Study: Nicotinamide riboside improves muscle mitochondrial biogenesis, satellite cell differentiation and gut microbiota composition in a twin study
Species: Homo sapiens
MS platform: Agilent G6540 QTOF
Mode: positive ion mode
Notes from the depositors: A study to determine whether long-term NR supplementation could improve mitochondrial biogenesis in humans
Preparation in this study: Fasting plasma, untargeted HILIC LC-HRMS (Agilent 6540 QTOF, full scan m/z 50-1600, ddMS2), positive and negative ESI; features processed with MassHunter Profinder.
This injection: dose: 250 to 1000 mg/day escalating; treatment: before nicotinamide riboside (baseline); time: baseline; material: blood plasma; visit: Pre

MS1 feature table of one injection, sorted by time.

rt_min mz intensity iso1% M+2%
3.89 312.325 1.1e3 - -
3.89 227.155 8.8e2 - -
3.89 212.143 7.9e2 - -
3.89 242.225 6.2e2 - -
3.89 243.207 5.7e2 - -
3.90 540.446 1.6e3 - -
3.90 333.299 7.1e2 - -
3.90 312.159 5.1e2 - -
3.91 96.922 9.2e2 - -
3.91 391.287 7.9e2 - -
3.91 199.131 7.3e2 - -
3.91 322.284 5.9e2 - -
3.91 378.327 5.4e2 - -
3.91 381.341 5.4e2 - -
3.91 396.353 5.2e2 - -
3.91 465.193 4.8e2 - -
3.92 300.204 4.9e2 - -
3.93 439.382 1.6e3 - -
3.93 227.174 1.3e3 - -
3.93 200.129 5.9e2 - -
3.93 358.095 5.1e2 - -
3.93 688.519 5.1e2 - -
3.93 213.144 4.5e2 - -
3.93 408.331 4.3e2 - -
3.93 708.494 4.2e2 - -
3.93 237.171 4.1e2 - -
3.94 311.314 9.7e2 - -
3.94 141.066 7.4e2 - -
3.94 156.113 6.1e2 - -
3.94 185.165 5.6e2 - -
3.94 211.143 5.1e2 - -
3.94 402.100 4.0e2 - -
3.95 663.454 2.0e3 50 -
3.95 281.089 4.7e2 - -
3.95 223.216 4.6e2 - -
3.95 98.919 4.5e2 - -
3.95 369.346 4.0e2 - -
3.96 114.055 7.5e2 - -
3.96 672.526 5.7e2 - -
3.96 272.233 5.0e2 - -
3.96 659.513 4.6e2 - -
3.96 392.289 4.4e2 - -
3.96 197.128 3.8e2 - -
3.97 226.159 1.3e3 - -
3.97 212.144 9.6e2 - -
3.97 158.154 8.1e2 - -
3.97 142.097 7.1e2 - -
3.97 585.476 5.3e2 - -
3.97 422.349 4.8e2 - -
3.97 288.229 3.8e2 - -
3.98 122.060 9.4e2 - -
3.98 469.393 7.9e2 - -
3.98 363.310 7.9e2 - -
3.98 251.184 6.3e2 - -
3.98 702.536 6.0e2 - -
3.98 234.222 5.4e2 - -
3.98 234.098 4.4e2 - -
3.98 181.135 4.2e2 - -
3.98 217.118 4.1e2 - -
3.98 59.060 4.0e2 - -
3.99 322.287 7.1e2 - -
3.99 157.170 5.2e2 - -
3.99 243.135 5.2e2 - -
3.99 351.329 5.1e2 - -
3.99 358.090 5.0e2 - -
4.00 658.510 1.1e3 - -
4.00 316.321 6.9e2 - -
4.00 224.128 4.9e2 - -
4.00 347.315 4.7e2 - -
4.00 280.238 4.6e2 - -
4.01 385.350 4.6e2 - -
4.02 139.123 1.3e3 - -
4.02 409.371 7.2e2 - -
4.02 294.253 4.5e2 - -
4.02 440.380 4.1e2 - -
4.02 325.198 4.1e2 - -
4.02 126.110 3.9e2 - -
4.02 289.290 3.8e2 - -
4.03 90.934 3.7e2 - -
4.04 283.175 5.7e2 - -
4.04 354.335 3.7e2 - -
4.05 165.111 3.7e2 - -
4.06 257.148 8.5e2 - -
4.06 453.345 5.8e2 - -
4.06 410.350 4.4e2 - -
4.06 181.170 3.7e2 - -
4.07 179.005 7.8e2 - -
4.07 322.284 5.6e2 - -
4.07 158.039 4.9e2 - -
4.08 131.089 1.4e3 - -
4.08 223.154 7.1e2 - -
4.09 381.342 5.3e2 - -
4.10 336.313 1.2e3 26 -
4.10 242.223 8.4e2 - -
4.10 497.423 7.4e2 - -
4.10 185.163 5.8e2 - -
4.10 208.169 3.7e2 - -
4.11 171.149 8.8e2 - -
4.11 157.170 5.9e2 - -
4.11 153.102 3.7e2 - -
4.12 391.344 5.6e2 - -
4.12 199.132 4.6e2 - -
4.13 266.223 1.0e3 - -
4.13 378.323 6.3e2 - -
4.13 223.217 4.5e2 - -
4.13 272.231 4.4e2 - -
4.13 408.328 3.9e2 - -
4.14 679.512 8.7e2 52 -
4.15 152.071 8.8e2 - -
4.15 157.133 8.0e2 - -
4.15 146.093 8.0e2 - -
4.15 276.198 7.9e2 - -
4.15 139.051 5.2e2 - -
4.15 358.090 4.9e2 - -
4.15 252.207 4.7e2 - -
4.15 251.184 3.8e2 - -
4.16 59.060 6.3e2 - -
4.17 496.339 6.7e2 - -
4.17 513.420 6.6e2 - -
4.17 188.130 5.9e2 - -
4.19 175.072 1.2e3 - -
4.19 377.326 1.1e3 - -
4.19 282.277 6.2e2 - -
4.19 141.102 4.9e2 - -
4.19 601.467 4.6e2 - -
4.19 80.948 4.4e2 - -
4.20 124.087 2.0e3 - -
4.20 143.118 1.2e3 - -
4.20 239.149 9.3e2 - -
4.20 724.507 5.7e2 - -
4.20 243.206 5.5e2 - -
4.20 300.201 5.0e2 - -
4.20 428.385 4.9e2 - -
4.20 62.060 4.4e2 - -
4.20 198.157 4.0e2 - -
4.20 299.137 4.0e2 - -
4.20 142.122 4.0e2 - -
4.21 312.326 7.8e2 - -
4.21 181.133 5.1e2 - -
4.21 224.175 5.0e2 - -
4.21 211.144 4.8e2 - -
4.21 289.291 4.4e2 - -
4.21 295.210 4.0e2 - -
4.22 84.081 1.7e3 - -
4.22 129.102 9.2e2 - -
4.22 237.231 8.0e2 - -
4.22 615.486 5.9e2 - -
4.22 283.178 4.2e2 - -
4.23 149.060 1.7e3 - -
4.23 246.108 9.9e2 - -
4.23 199.131 9.0e2 - -
4.23 391.339 4.9e2 - -
4.23 184.143 3.7e2 - -
4.24 131.049 1.7e3 - -
4.24 312.159 7.7e2 - -
4.24 364.307 5.7e2 - -
4.24 180.049 5.1e2 - -
4.24 209.137 4.8e2 - -
4.24 364.141 4.6e2 - -
4.24 100.111 4.5e2 - -
4.24 251.182 4.2e2 - -
4.25 258.108 1.2e3 - -
4.25 212.145 1.2e3 - -
4.25 103.054 1.0e3 - -
4.25 210.050 8.9e2 - -
4.25 828.531 8.0e2 53 -
4.25 257.221 6.2e2 - -
4.25 224.131 5.8e2 - -
4.25 529.222 5.2e2 - -
4.25 372.346 4.3e2 - -
4.25 256.175 4.3e2 - -
4.25 365.345 4.1e2 - -
4.26 155.118 8.0e2 - -
4.26 222.112 7.8e2 - -
4.26 382.376 7.5e2 - -
4.26 158.153 6.2e2 - -
4.26 312.231 6.0e2 - -
4.26 392.288 5.5e2 - -
4.26 454.371 5.5e2 - -
4.27 276.196 7.7e2 - -
4.27 208.134 6.2e2 - -
4.27 309.294 4.1e2 - -
4.27 167.154 4.1e2 - -
4.27 208.169 3.8e2 - -
4.28 114.056 1.3e3 - -
4.28 336.316 9.5e2 - -
4.28 226.180 6.5e2 - -
4.28 242.222 6.3e2 - -
4.28 196.147 5.5e2 - -
4.28 322.286 5.4e2 - -
4.28 114.091 4.1e2 - -
4.29 210.160 8.2e2 - -
4.29 312.323 8.0e2 - -
4.29 372.274 5.4e2 - -
4.29 386.122 4.7e2 - -
4.30 428.336 9.6e2 - -
4.30 142.097 8.5e2 - -
4.30 213.196 4.8e2 - -
4.30 145.099 4.7e2 - -
4.30 266.105 4.3e2 - -
4.30 354.337 3.9e2 - -
4.31 384.347 1.1e3 36 -
4.31 243.134 9.2e2 - -
4.31 172.102 7.0e2 - -
4.31 59.060 4.9e2 - -
4.31 123.055 4.6e2 - -
4.31 80.947 4.5e2 - -
4.31 343.296 4.3e2 - -
4.32 337.143 1.9e3 29 -
4.32 794.547 1.5e3 34 -
4.32 312.154 9.8e2 - -
4.32 394.165 9.8e2 - -
4.32 565.566 7.9e2 - -
4.32 408.180 7.7e2 - -
4.32 435.177 5.3e2 - -
4.32 495.236 5.2e2 - -
4.32 424.198 4.8e2 - -
4.32 176.067 3.7e2 - -
4.33 202.119 2.0e3 - -
4.33 469.434 8.5e2 - -
4.33 180.049 5.4e2 - -
4.33 422.347 3.9e2 - -
4.33 128.071 3.8e2 - -
4.34 416.147 5.1e2 - -
4.34 196.023 4.8e2 - -
4.34 392.291 4.4e2 - -
4.35 249.135 1.6e3 - -
4.35 142.066 1.4e3 - -
4.35 170.060 1.3e3 - -
4.35 117.058 1.2e3 - -
4.35 193.143 1.0e3 - -
4.35 158.068 8.5e2 - -
4.35 157.076 8.0e2 - -
4.35 666.191 5.0e2 - -
4.35 402.096 4.9e2 - -
4.35 598.253 4.6e2 - -
4.36 130.065 2.0e3 - -
4.36 227.079 1.8e3 - -
4.36 375.099 1.2e3 - -
4.36 115.055 1.0e3 - -
4.36 475.134 8.0e2 - -
4.36 377.325 7.7e2 - -
4.36 688.172 7.3e2 - -
4.36 432.121 7.0e2 - -
4.36 218.094 6.3e2 - -
4.36 541.233 6.0e2 - -
4.36 170.128 5.7e2 - -
4.36 520.057 5.3e2 - -
4.36 288.229 5.0e2 - -
4.36 440.383 5.0e2 - -
4.36 457.161 4.6e2 - -
4.36 229.198 4.4e2 - -
4.36 628.493 4.2e2 - -
4.37 192.067 2.0e3 - -
4.37 249.062 2.0e3 15 -
4.37 359.124 9.0e2 - -
4.37 89.060 6.2e2 - -
4.37 136.076 6.1e2 - -
4.37 386.121 5.5e2 - -
4.37 473.133 5.2e2 - -
4.37 528.199 4.2e2 - -
4.37 197.131 3.8e2 - -
4.38 265.035 1.1e3 - -
4.38 430.162 6.3e2 - -
4.38 237.170 6.0e2 - -
4.38 196.144 5.4e2 - -
4.38 312.157 5.3e2 - -
4.38 325.200 4.8e2 - -
4.38 90.935 4.5e2 - -
4.39 115.087 1.0e3 - -
4.39 282.280 5.6e2 - -
4.39 363.309 4.7e2 - -
4.39 153.102 4.1e2 - -
4.39 380.260 4.0e2 - -
4.39 131.087 3.8e2 - -
4.40 72.081 8.5e2 - -
4.40 202.179 6.6e2 - -
4.40 199.133 6.3e2 - -
4.40 344.231 5.1e2 - -
4.40 107.070 4.9e2 - -
4.41 339.347 1.2e3 - -
4.41 333.299 5.9e2 - -
4.41 672.526 4.1e2 - -
4.41 380.256 3.9e2 - -
4.42 223.156 5.2e2 - -
4.43 105.954 1.4e3 - -
4.43 322.285 5.8e2 - -
4.43 358.093 5.4e2 - -
4.43 659.513 5.1e2 - -
4.43 381.339 3.9e2 - -
4.43 435.319 3.9e2 - -
4.45 168.124 7.2e2 - -
4.45 109.076 6.8e2 - -
4.45 111.091 6.3e2 - -
4.46 392.286 6.0e2 - -
4.46 127.086 4.3e2 - -
4.46 453.392 4.2e2 - -
4.47 290.286 5.6e2 - -
4.47 351.329 5.3e2 - -
4.47 309.225 4.8e2 - -
4.47 383.383 4.2e2 - -
4.48 175.108 1.0e3 - -
4.48 708.495 5.7e2 - -
4.48 398.377 4.7e2 - -
4.48 289.289 3.7e2 - -
4.49 263.139 1.2e3 - -
4.49 226.180 6.7e2 - -
4.49 242.223 4.7e2 - -
4.49 391.343 4.6e2 - -
4.49 198.160 4.4e2 - -
4.49 141.102 3.9e2 - -
4.50 156.113 7.6e2 - -
4.50 90.935 5.1e2 - -
4.51 202.119 1.7e3 - -
4.51 146.081 7.7e2 - -
4.51 133.076 3.8e2 - -
4.52 244.191 1.1e3 - -
4.52 162.126 6.1e2 - -
4.52 363.311 5.3e2 - -
4.53 391.284 1.7e3 - -
4.53 309.295 5.6e2 - -
4.53 158.154 4.0e2 - -
4.54 226.184 6.0e2 - -
4.54 69.070 4.8e2 - -
4.55 337.143 1.4e3 - -
4.55 794.547 1.1e3 43 -
4.55 469.434 5.1e2 - -
4.55 702.535 4.7e2 - -
4.55 375.101 4.2e2 - -
4.56 180.049 7.0e2 - -
4.56 378.323 4.7e2 - -
4.56 243.134 4.6e2 - -
4.56 375.287 4.3e2 - -
4.56 141.066 4.2e2 - -
4.56 197.128 4.2e2 - -
4.56 169.133 4.0e2 - -
4.57 212.146 1.1e3 - -
4.57 245.193 4.8e2 - -
4.57 319.284 4.0e2 - -
4.58 241.156 1.0e3 - -
4.58 237.169 6.9e2 - -
4.58 453.398 5.4e2 - -
4.58 288.230 4.4e2 - -
4.58 381.341 3.9e2 - -
4.59 222.113 8.9e2 - -
4.59 428.385 5.9e2 - -
4.59 257.222 5.7e2 - -
4.59 408.176 5.0e2 - -
4.59 435.321 4.6e2 - -
4.59 541.446 4.3e2 - -
4.60 145.102 5.7e2 - -
4.60 171.148 4.9e2 - -
4.60 213.196 4.3e2 - -
4.60 198.158 3.8e2 - -
4.61 308.152 7.3e2 - -
4.61 145.985 5.4e2 - -
4.61 224.177 4.5e2 - -
4.61 688.520 3.8e2 - -
4.62 230.158 7.8e2 - -
4.62 59.061 6.4e2 - -
4.62 210.163 5.4e2 - -
4.62 130.049 5.3e2 - -
4.62 196.143 4.1e2 - -
4.62 149.023 3.7e2 - -
4.63 158.068 1.1e3 - -
4.63 142.097 8.1e2 - -
4.63 453.397 5.9e2 - -
4.63 199.127 5.4e2 - -
4.63 104.070 5.4e2 - -
4.64 168.123 8.3e2 - -
4.65 224.129 1.6e3 - -
4.65 195.185 6.0e2 - -
4.65 181.133 5.7e2 - -
4.65 208.133 5.1e2 - -
4.65 243.287 4.8e2 - -
4.65 175.143 4.4e2 - -
4.65 234.222 4.0e2 - -
4.66 382.379 1.1e3 - -
4.66 227.175 9.9e2 - -
4.66 226.159 9.3e2 - -
4.66 241.156 8.1e2 - -
4.66 707.491 7.9e2 - -
4.66 408.185 6.4e2 - -
4.66 266.222 5.6e2 - -
4.67 250.178 5.8e2 - -
4.68 136.113 4.2e2 - -
4.69 173.079 1.6e3 - -
4.69 450.317 8.0e2 - -
4.69 360.323 6.5e2 - -
4.70 975.816 9.0e2 - -
4.70 400.312 4.4e2 - -
4.71 132.003 2.0e3 - -
4.71 443.334 1.5e3 - -
4.71 1111.791 8.9e2 - -
4.71 385.291 6.1e2 - -
4.71 65.605 4.9e2 - -
4.71 65.768 3.7e2 - -
4.72 704.870 4.0e2 - -
4.72 1281.754 3.7e2 - -
4.74 304.102 1.4e3 - -
